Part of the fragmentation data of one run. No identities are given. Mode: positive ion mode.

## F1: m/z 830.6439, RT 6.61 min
- over 20%: 772.583, 830.654
- 5 to 20%: 184.073
- up to 5%: 647.498, 771.497

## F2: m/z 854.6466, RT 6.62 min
- over 20%: 796.609
- 5 to 20%: 184.071, 795.639, 796.654
- up to 5%: 185.079, 795.603

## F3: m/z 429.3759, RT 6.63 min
- over 20%: 429.374
- 5 to 20%: 165.090, 321.211
- up to 5%: 149.097, 163.111, 173.137, 177.091, 205.125, 233.156, 275.194, 359.285, 399.772, 411.375, 419.255

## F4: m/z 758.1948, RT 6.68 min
- over 20%: 184.072
- 5 to 20%: 185.076

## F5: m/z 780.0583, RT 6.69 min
- over 20%: 184.072, 780.060
- 5 to 20%: 478.325, 504.346, 639.531
- up to 5%: 505.352, 651.937, 720.533

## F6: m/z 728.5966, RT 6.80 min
- over 20%: 548.539, 587.536, 710.597
- 5 to 20%: 236.239, 264.270, 337.274, 338.279, 339.281, 390.279, 391.281, 392.284, 530.538, 566.553
- up to 5%: 532.546

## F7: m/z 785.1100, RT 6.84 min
- over 20%: 184.072
- 5 to 20%: 185.075
- up to 5%: 124.999

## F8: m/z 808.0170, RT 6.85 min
- over 20%: 184.072, 625.515, 749.507, 786.603, 787.603
- 5 to 20%: 146.980, 603.528, 788.609

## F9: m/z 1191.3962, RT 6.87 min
- over 20%: 786.603, 787.605, 808.582, 809.585, 810.592, 1191.388
- 5 to 20%: 184.072, 750.505, 788.607

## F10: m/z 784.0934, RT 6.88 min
- over 20%: 184.073
- 5 to 20%: 185.077

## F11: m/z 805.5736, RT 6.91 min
- over 20%: 805.570
- 5 to 20%: 184.072, 502.331, 506.362
- up to 5%: 185.077, 603.533, 622.552, 663.437, 664.264, 665.456, 746.526, 765.477, 786.607, 787.633

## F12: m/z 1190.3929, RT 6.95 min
- over 20%: 786.607, 787.610, 808.587, 809.591
- 5 to 20%: 184.073, 774.608, 810.608, 812.612, 836.621

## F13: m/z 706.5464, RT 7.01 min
- over 20%: 565.520, 706.541
- 5 to 20%: 184.071, 361.270
- up to 5%: 255.233

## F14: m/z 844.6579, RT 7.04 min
- over 20%: 786.603
- 5 to 20%: 184.072

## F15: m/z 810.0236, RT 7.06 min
- over 20%: 184.073

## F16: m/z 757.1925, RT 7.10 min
- over 20%: 184.073
- 5 to 20%: 615.559, 616.575

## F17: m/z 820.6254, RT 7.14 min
- over 20%: 184.073, 762.603, 820.628

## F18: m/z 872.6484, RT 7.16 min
- over 20%: 814.626, 872.658
- 5 to 20%: 184.072, 813.616
- up to 5%: 785.646

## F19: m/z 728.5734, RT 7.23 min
- over 20%: 337.274, 339.289, 390.277, 392.292, 587.540
- 5 to 20%: 460.284, 710.546
- up to 5%: 307.300, 462.299

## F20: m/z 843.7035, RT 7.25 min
- over 20%: 785.655
- 5 to 20%: 184.073

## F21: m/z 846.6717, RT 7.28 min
- over 20%: 788.616
- 5 to 20%: 184.073

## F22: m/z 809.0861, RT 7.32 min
- over 20%: 184.072, 625.574, 626.579, 749.566, 750.571
- 5 to 20%: 580.534, 624.565, 626.510, 668.569, 748.558, 750.501, 751.512, 785.658, 809.088

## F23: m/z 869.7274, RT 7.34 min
- over 20%: 811.670
- 5 to 20%: 184.072, 869.719

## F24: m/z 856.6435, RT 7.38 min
- over 20%: 798.636, 856.644
- 5 to 20%: 184.072

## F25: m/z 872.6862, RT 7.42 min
- over 20%: 814.636, 872.676
- 5 to 20%: 184.073

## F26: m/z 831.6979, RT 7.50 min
- over 20%: 184.072, 773.652

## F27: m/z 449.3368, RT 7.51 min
- over 20%: 59.062, 419.314, 449.335

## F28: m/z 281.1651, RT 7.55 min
- over 20%: 149.022, 150.026, 151.028
- 5 to 20%: 206.091, 207.091, 281.167
- up to 5%: 121.029, 122.033

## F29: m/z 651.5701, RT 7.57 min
- over 20%: 651.567
- 5 to 20%: 59.062, 633.596

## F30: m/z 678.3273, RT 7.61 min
- over 20%: 59.062, 133.081, 291.255, 580.518, 580.546, 660.593, 661.458
- 5 to 20%: 60.057, 177.113, 265.167

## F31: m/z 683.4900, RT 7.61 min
- over 20%: 666.461
- 5 to 20%: 497.274, 498.282, 553.334, 554.337, 609.393, 610.399, 683.491
- up to 5%: 665.464

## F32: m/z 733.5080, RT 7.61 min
- over 20%: 733.509
- 5 to 20%: 71.061
- up to 5%: 184.073, 185.071, 340.285, 341.296

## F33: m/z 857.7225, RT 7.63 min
- over 20%: 799.667
- 5 to 20%: 184.072

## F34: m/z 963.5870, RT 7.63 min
- over 20%: 685.436, 963.589
- 5 to 20%: 604.603, 946.735
- up to 5%: 928.670, 928.725, 946.699

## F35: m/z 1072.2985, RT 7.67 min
- over 20%: 1072.311
- 5 to 20%: 281.044, 355.070, 429.091, 769.660, 787.670, 787.703, 1037.260
- up to 5%: 355.090, 371.099, 681.483, 787.621, 1012.616

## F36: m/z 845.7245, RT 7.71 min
- over 20%: 787.670, 845.721
- 5 to 20%: 184.073

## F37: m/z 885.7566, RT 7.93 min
- over 20%: 827.689
- 5 to 20%: 184.073, 825.674

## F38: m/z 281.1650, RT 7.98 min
- over 20%: 149.022, 150.026, 151.028, 281.168
- 5 to 20%: 206.089, 207.091
- up to 5%: 121.028, 122.032, 205.089

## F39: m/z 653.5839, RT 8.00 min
- over 20%: 59.062, 653.579
- 5 to 20%: 576.565, 603.536, 617.604, 635.600
- up to 5%: 236.239, 339.287, 355.292, 413.280, 548.481, 577.571, 618.516, 635.635

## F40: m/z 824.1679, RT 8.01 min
- over 20%: 640.600, 641.603, 764.593, 765.597

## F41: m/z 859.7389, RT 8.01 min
- over 20%: 801.682
- 5 to 20%: 184.073

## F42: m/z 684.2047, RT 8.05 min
- over 20%: 684.201
- 5 to 20%: 341.019, 355.066, 429.090
- up to 5%: 207.034, 221.083, 266.997, 281.050, 295.104, 324.986, 400.980, 475.005, 666.645, 667.473

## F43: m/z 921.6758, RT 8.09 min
- over 20%: 643.531
- 5 to 20%: 301.141, 642.582, 921.676

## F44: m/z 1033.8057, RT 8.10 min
- over 20%: 413.268, 643.528
- 5 to 20%: 642.581

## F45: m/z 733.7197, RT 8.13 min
- over 20%: 88.114, 733.723
- 5 to 20%: 71.061, 184.070, 185.073, 313.270, 628.586, 646.611, 646.632, 731.332
- up to 5%: 71.067

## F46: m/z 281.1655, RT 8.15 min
- over 20%: 149.022, 150.026, 151.027, 281.166
- 5 to 20%: 206.086, 207.090
- up to 5%: 122.031

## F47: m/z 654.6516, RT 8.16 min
- over 20%: 637.316, 654.644
- 5 to 20%: 59.060, 596.616, 636.599
- up to 5%: 59.065, 184.081, 262.265, 636.618

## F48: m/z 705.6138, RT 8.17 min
- over 20%: 59.061, 184.072, 427.328, 566.401, 647.614
- 5 to 20%: 60.065, 566.428

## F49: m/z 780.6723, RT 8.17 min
- over 20%: 597.483, 721.483, 780.669
- 5 to 20%: 184.070, 250.254, 264.268, 575.512, 600.587, 745.640, 778.069
- up to 5%: 389.302, 597.521, 737.530, 737.584

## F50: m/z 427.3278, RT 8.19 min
- over 20%: 418.318, 427.330
- 5 to 20%: 162.944, 185.118, 264.270, 406.335
- up to 5%: 86.102, 118.921, 118.933, 184.069, 262.978, 265.271, 295.198, 383.175

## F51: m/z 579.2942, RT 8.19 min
- over 20%: 301.139
- 5 to 20%: 579.289

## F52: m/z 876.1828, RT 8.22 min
- over 20%: 184.072, 817.703, 876.179
- 5 to 20%: 818.714, 837.679, 838.694, 846.161
- up to 5%: 816.701

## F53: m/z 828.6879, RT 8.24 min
- over 20%: 810.679, 828.688
- 5 to 20%: 184.073, 630.619, 648.629
- up to 5%: 264.269, 618.614, 632.633, 815.692

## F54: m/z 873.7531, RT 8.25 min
- over 20%: 815.701, 873.750
- 5 to 20%: 184.073

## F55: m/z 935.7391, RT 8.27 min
- over 20%: 837.686, 877.690, 935.738
- 5 to 20%: 184.073, 656.591, 657.596, 778.613, 878.702
- up to 5%: 853.654, 876.682

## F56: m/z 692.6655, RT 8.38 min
- over 20%: 413.265, 414.271, 692.666
- 5 to 20%: 59.061, 301.142, 302.143
- up to 5%: 616.591

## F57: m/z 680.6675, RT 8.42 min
- over 20%: 663.455, 680.667
- 5 to 20%: 59.063, 495.262, 551.326, 607.391
- up to 5%: 439.203, 604.606

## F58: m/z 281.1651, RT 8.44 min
- over 20%: 149.022, 150.026, 151.027, 281.165
- 5 to 20%: 206.089, 207.092
- up to 5%: 121.029, 205.087

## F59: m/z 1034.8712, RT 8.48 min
- over 20%: 644.596, 1034.870
- 5 to 20%: 413.265

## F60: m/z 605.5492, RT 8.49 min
- over 20%: 236.238, 237.240, 264.267, 265.273, 587.598
- 5 to 20%: 250.253, 252.274, 254.247, 255.249, 279.111, 282.273, 335.182, 575.585, 575.610

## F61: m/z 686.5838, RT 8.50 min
- over 20%: 686.578
- 5 to 20%: 149.022, 279.157, 391.284
- up to 5%: 167.035, 205.084, 261.149, 385.327, 651.588, 669.585, 671.597

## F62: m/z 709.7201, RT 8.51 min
- over 20%: 709.714
- 5 to 20%: 88.113, 604.607
- up to 5%: 59.063, 236.236, 386.786, 431.238, 611.543, 622.601, 622.624, 622.652, 632.629, 692.638

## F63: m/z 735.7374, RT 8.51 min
- over 20%: 735.735
- 5 to 20%: 88.112, 630.623, 648.628
- up to 5%: 184.069, 262.262, 610.264, 612.604, 701.561, 717.564, 718.581

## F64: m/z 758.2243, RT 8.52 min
- over 20%: 758.223
- 5 to 20%: 184.072, 281.051, 341.017, 429.089, 503.108
- up to 5%: 147.064, 207.035, 221.083, 295.102, 326.966, 355.070, 415.036, 741.192

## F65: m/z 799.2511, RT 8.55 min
- over 20%: 184.073, 391.286, 392.289, 781.640, 799.247
- 5 to 20%: 59.061, 149.019, 337.276, 392.306, 658.606, 781.709
- up to 5%: 338.272

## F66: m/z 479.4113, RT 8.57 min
- over 20%: 88.112, 89.116

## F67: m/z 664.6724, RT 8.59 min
- over 20%: 496.270, 552.331, 608.395, 646.642, 664.666
- 5 to 20%: 59.062, 278.282, 279.286, 439.201, 440.203, 495.267, 551.325, 628.639, 647.548

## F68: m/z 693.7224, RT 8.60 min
- over 20%: 88.112, 301.141, 302.146, 413.268, 414.266, 415.273, 579.540, 658.589, 693.718
- 5 to 20%: 303.141, 396.351, 630.616, 675.650, 676.584

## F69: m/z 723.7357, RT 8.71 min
- over 20%: 723.729
- 5 to 20%: 88.112, 618.620, 663.454
- up to 5%: 59.063, 264.272, 369.351, 370.345, 495.264, 551.335, 607.391, 636.637, 664.469, 706.500

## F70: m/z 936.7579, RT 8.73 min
- over 20%: 658.614, 936.748
- up to 5%: 878.711

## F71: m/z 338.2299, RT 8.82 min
- over 20%: 59.062, 60.065
- 5 to 20%: 60.085, 279.166
- up to 5%: 59.084, 280.093

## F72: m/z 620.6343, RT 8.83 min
- over 20%: 602.627, 620.637
- 5 to 20%: 266.284
- up to 5%: 254.290, 265.271, 284.293, 354.372, 354.388, 525.209, 525.888, 555.274, 585.309, 602.593, 603.599

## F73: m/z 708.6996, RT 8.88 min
- over 20%: 59.063, 708.696
- 5 to 20%: 632.632
- up to 5%: 264.268, 409.330, 411.347, 435.346, 575.503, 650.645, 706.438

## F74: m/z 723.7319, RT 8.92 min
- over 20%: 632.634, 663.450, 723.730
- 5 to 20%: 74.097, 264.267, 551.345, 607.399, 650.637, 663.475
- up to 5%: 59.064, 495.264, 551.311, 614.639, 664.448

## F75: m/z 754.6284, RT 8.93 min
- over 20%: 672.625, 713.385, 754.622

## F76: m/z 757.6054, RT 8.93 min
- over 20%: 672.631, 757.603
- 5 to 20%: 184.074, 282.274, 367.253, 656.645, 695.620, 740.517
- up to 5%: 361.273

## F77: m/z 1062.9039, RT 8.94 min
- over 20%: 672.627, 1062.908
- 5 to 20%: 413.265

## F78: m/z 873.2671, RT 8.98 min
- over 20%: 873.266
- 5 to 20%: 786.602
- up to 5%: 59.062, 184.072, 815.687

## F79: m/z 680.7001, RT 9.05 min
- over 20%: 551.330, 607.390, 663.454
- 5 to 20%: 495.266, 680.701
- up to 5%: 439.202

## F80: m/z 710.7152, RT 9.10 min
- over 20%: 465.396, 493.426, 521.455, 710.717
- 5 to 20%: 59.063, 88.112, 411.347, 437.365, 439.379, 467.411, 549.489
- up to 5%: 577.521, 647.659, 652.668

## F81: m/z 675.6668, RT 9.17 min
- over 20%: 360.352, 640.628
- 5 to 20%: 675.665
- up to 5%: 658.640

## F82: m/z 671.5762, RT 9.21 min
- over 20%: 369.352, 671.580
- 5 to 20%: 636.603
- up to 5%: 203.176, 303.234, 367.328, 393.296

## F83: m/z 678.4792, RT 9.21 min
- over 20%: 643.639, 660.666
- 5 to 20%: 361.355, 362.358, 641.630, 642.640

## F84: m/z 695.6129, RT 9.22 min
- over 20%: 580.537
- up to 5%: 680.626

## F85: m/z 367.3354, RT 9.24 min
- over 20%: 88.113, 89.116, 367.338
- 5 to 20%: 322.310

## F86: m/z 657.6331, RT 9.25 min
- over 20%: 639.625
- 5 to 20%: 359.352, 592.375

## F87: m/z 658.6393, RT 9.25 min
- over 20%: 640.630, 658.649
- 5 to 20%: 360.353

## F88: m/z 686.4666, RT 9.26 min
- over 20%: 149.022, 279.161, 391.283
- 5 to 20%: 167.033, 205.085, 408.314

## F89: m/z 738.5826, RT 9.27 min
- over 20%: 680.623, 738.584
- up to 5%: 80.949, 102.128, 439.381, 464.384, 465.389, 493.419, 551.503, 577.507, 579.538, 703.551, 703.586, 703.608

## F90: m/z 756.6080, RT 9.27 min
- over 20%: 696.592, 756.605
- 5 to 20%: 337.242
- up to 5%: 184.075, 397.288, 474.470, 696.547

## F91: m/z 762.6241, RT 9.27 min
- over 20%: 463.379, 465.391, 491.411, 517.425, 545.456, 547.473, 573.488, 601.520, 680.619
- 5 to 20%: 184.072, 467.407, 519.443, 575.504, 745.636

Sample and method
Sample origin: Homo sapiens
Run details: method: reversed-phase LC-MS QTOF positive mode; clinical group: Diabetic; neuropathy: no neuropathy; material: plasma
Dataset: Metabolomics Workbench ST000744 - GNPS - Metabolomics of intensive weight management clinic (IWMC) weight loss
